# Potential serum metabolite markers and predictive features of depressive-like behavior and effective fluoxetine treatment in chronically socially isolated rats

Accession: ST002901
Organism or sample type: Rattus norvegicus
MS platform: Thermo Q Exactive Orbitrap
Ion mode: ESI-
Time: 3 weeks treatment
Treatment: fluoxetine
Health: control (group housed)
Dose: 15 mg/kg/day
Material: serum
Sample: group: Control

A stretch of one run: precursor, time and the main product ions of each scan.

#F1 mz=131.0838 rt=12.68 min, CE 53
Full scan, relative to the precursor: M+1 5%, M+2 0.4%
{65.8604, 17}; {88.0410, 100}; {122.3944, 18}

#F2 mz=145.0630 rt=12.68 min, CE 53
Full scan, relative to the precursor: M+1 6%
{51.9818, 39}; {56.9888, 55}; {58.0698, 40}; {63.9564, 35}; {95.8669, 46}; {109.0419, 55}; {127.0521, 100}; {128.0368, 91}; {145.0629, 81}

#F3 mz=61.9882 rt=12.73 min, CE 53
{61.9883, 100}

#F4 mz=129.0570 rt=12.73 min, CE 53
{52.1836, 41}; {66.6038, 56}; {69.1271, 43}; {84.9437, 96}; {86.4338, 54}; {91.9720, 58}; {91.9771, 100}; {94.4110, 49}; {104.7398, 54}

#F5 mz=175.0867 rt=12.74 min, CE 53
{131.0839, 26}; {132.0877, 100}

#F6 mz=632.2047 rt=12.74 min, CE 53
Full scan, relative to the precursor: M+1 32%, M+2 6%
{52.0120, 13}; {59.0136, 18}; {186.8995, 20}; {222.2434, 19}; {577.1715, 22}; {632.2052, 100}

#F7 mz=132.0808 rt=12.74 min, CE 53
{70.1002, 25}; {88.0411, 100}; {100.8840, 30}

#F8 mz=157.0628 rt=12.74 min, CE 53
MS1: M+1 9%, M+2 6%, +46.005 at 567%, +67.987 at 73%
{85.9710, 30}; {89.0249, 50}; {106.0456, 29}; {114.0574, 100}; {157.0631, 89}

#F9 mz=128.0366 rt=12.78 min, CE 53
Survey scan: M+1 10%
{53.7059, 27}; {55.2106, 28}; {58.0691, 28}; {70.7868, 27}; {107.9023, 32}; {128.0365, 100}

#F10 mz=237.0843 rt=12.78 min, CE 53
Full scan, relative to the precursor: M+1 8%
{60.5651, 22}; {61.9883, 100}; {67.7181, 23}; {73.1462, 22}; {93.3960, 22}; {93.6903, 20}; {95.5449, 22}; {98.1555, 23}; {101.2774, 22}; {134.8272, 23}; {145.2104, 29}

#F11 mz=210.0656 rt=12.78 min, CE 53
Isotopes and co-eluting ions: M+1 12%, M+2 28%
{59.3567, 72}; {65.4446, 75}; {92.1638, 79}; {126.6107, 79}; {126.6635, 84}; {189.2130, 100}

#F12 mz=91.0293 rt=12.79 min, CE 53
{50.9475, 25}; {56.5206, 26}; {68.8133, 31}; {91.0295, 100}

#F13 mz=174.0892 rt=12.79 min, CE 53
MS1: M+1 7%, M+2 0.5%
{59.3806, 16}; {62.8902, 12}; {74.3823, 14}; {81.7616, 12}; {131.0840, 56}; {133.0883, 100}

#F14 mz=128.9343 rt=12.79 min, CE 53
{54.0425, 50}; {63.6339, 59}; {80.1833, 50}; {84.9435, 100}; {92.5864, 60}; {99.1021, 56}; {104.2200, 56}; {104.6500, 49}; {114.2279, 55}; {125.4194, 56}

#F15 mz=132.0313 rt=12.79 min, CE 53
{71.0140, 47}; {88.0411, 100}; {91.9764, 82}; {132.0318, 46}

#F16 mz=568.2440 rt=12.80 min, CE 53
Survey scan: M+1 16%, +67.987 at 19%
{91.9734, 31}; {108.0619, 14}; {131.0839, 100}; {248.1711, 11}; {249.2167, 15}; {332.0375, 13}; {336.8480, 14}; {358.4294, 13}; {371.1639, 25}

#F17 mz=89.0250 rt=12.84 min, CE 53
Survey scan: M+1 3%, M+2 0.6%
{71.0139, 4}; {87.0093, 2}; {89.0251, 100}

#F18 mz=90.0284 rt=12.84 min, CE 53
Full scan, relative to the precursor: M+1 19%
{81.3888, 5}; {90.0285, 100}

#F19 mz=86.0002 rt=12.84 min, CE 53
{51.9493, 21}; {53.7532, 24}; {54.6599, 18}; {57.1041, 21}; {59.0146, 20}; {76.4021, 24}; {78.2179, 26}; {86.0002, 100}

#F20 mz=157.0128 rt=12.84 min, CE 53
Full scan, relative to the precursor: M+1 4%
{53.4008, 15}; {69.9388, 16}; {72.1417, 19}; {89.0249, 100}; {91.9743, 34}; {148.3217, 22}

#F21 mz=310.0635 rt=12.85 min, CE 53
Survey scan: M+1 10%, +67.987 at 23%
{56.1707, 39}; {63.2291, 35}; {77.7857, 39}; {122.9342, 39}; {131.0837, 100}; {226.3096, 53}

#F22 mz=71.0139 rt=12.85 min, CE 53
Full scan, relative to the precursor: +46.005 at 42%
{55.8721, 48}; {60.1443, 42}; {61.2703, 48}; {71.0140, 100}

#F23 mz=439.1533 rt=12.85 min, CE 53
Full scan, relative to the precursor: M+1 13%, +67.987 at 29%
{84.9263, 56}; {91.9757, 100}; {124.8830, 53}; {131.0844, 73}; {215.7927, 65}; {369.7487, 71}

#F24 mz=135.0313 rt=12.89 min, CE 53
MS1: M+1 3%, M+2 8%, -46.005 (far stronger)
{59.0136, 16}; {72.9934, 16}; {75.0090, 100}; {89.0250, 10}; {135.0312, 42}

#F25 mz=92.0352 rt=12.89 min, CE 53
{52.8474, 5}; {60.0948, 5}; {64.3413, 6}; {66.4691, 6}; {66.7360, 6}; {75.0936, 6}; {92.0354, 100}

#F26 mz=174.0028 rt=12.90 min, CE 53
{61.9883, 30}; {131.0839, 100}

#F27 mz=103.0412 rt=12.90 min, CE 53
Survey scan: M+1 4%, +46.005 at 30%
{50.3377, 21}; {61.7304, 21}; {66.8452, 24}; {68.7871, 24}; {72.0092, 75}; {74.0251, 100}; {99.2688, 25}

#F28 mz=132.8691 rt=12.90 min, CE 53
{52.5355, 6}; {59.7928, 7}; {65.8749, 6}; {125.8642, 7}; {132.8690, 100}

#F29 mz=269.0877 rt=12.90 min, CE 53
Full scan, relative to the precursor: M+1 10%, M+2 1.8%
{52.2176, 21}; {59.1758, 20}; {60.4039, 23}; {89.0251, 100}; {102.7947, 27}; {238.5036, 29}; {260.8868, 31}

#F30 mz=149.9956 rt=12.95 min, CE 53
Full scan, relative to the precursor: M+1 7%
{50.2626, 42}; {51.5111, 38}; {52.4138, 38}; {52.4992, 38}; {73.8820, 53}; {105.4035, 48}; {105.9901, 52}; {149.9957, 100}
